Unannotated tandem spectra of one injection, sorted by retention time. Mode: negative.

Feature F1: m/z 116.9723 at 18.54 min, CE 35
| m/z | rel. int. |
|---|---|
| 59.0134 | 100 |
| 73.0291 | 52 |
| 75.0082 | 43 |
| 99.9253 | 33 |

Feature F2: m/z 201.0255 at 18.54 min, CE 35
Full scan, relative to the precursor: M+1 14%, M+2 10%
| m/z | rel. int. |
|---|---|
| 59.0135 | 100 |
| 85.0380 | 15 |
| 146.2611 | 14 |
| 101.2300 | 14 |
| 107.6212 | 14 |
| 71.3203 | 14 |
| 74.4234 | 14 |
| 55.0942 | 13 |
| 101.8931 | 13 |
| 57.3607 | 13 |

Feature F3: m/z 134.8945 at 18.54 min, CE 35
| m/z | rel. int. |
|---|---|
| 134.8940 | 100 |
| 59.0133 | 68 |
| 77.8862 | 28 |
| 65.9725 | 24 |
| 60.9463 | 22 |

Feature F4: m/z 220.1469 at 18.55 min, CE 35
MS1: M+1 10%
| m/z | rel. int. |
|---|---|
| 220.1465 | 100 |
| 205.1229 | 69 |
| 166.9834 | 39 |
| 149.9987 | 32 |
| 149.9798 | 29 |
| 148.0528 | 28 |
| 149.9735 | 27 |
| 59.0134 | 23 |
| 88.0267 | 20 |

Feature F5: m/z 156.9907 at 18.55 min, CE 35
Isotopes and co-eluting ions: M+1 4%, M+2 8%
| m/z | rel. int. |
|---|---|
| 59.0135 | 100 |

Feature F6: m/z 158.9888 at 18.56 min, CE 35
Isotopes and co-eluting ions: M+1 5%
| m/z | rel. int. |
|---|---|
| 59.0135 | 100 |
| 61.0176 | 6 |
| 60.0168 | 3 |

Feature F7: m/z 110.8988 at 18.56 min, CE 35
| m/z | rel. int. |
|---|---|
| 78.9441 | 100 |
| 94.0051 | 91 |
| 52.0842 | 91 |
| 64.1215 | 81 |

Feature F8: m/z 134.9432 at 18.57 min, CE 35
| m/z | rel. int. |
|---|---|
| 126.2186 | 100 |
| 59.0134 | 98 |
| 78.8346 | 94 |
| 99.9250 | 93 |
| 69.6855 | 92 |
| 73.8316 | 86 |
| 82.2979 | 84 |
| 73.8342 | 79 |
| 66.5367 | 72 |

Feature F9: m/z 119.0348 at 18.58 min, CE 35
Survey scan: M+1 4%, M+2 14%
| m/z | rel. int. |
|---|---|
| 59.0135 | 100 |

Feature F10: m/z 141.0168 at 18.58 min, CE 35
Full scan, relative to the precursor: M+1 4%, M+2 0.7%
| m/z | rel. int. |
|---|---|
| 59.0135 | 100 |

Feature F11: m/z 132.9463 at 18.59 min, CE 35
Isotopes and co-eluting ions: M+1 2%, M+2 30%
| m/z | rel. int. |
|---|---|
| 59.0135 | 100 |
| 93.2456 | 20 |
| 62.6777 | 19 |
| 128.3686 | 19 |
| 84.6800 | 18 |
| 60.2664 | 18 |
| 81.2344 | 16 |
| 83.9291 | 16 |
| 74.4203 | 16 |
| 53.2188 | 15 |

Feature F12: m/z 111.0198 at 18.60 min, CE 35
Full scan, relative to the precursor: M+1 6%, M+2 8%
| m/z | rel. int. |
|---|---|
| 111.0196 | 100 |
| 63.9108 | 58 |
| 53.3564 | 56 |
| 98.1662 | 55 |
| 56.8827 | 49 |
| 59.6005 | 49 |
| 79.2149 | 49 |
| 85.2929 | 48 |

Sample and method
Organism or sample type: Vibrio cholerae
Acquired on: Thermo Fusion Orbitrap
Method: hilic neg
Material: bacterial cells
Strain: N16961 background
Title: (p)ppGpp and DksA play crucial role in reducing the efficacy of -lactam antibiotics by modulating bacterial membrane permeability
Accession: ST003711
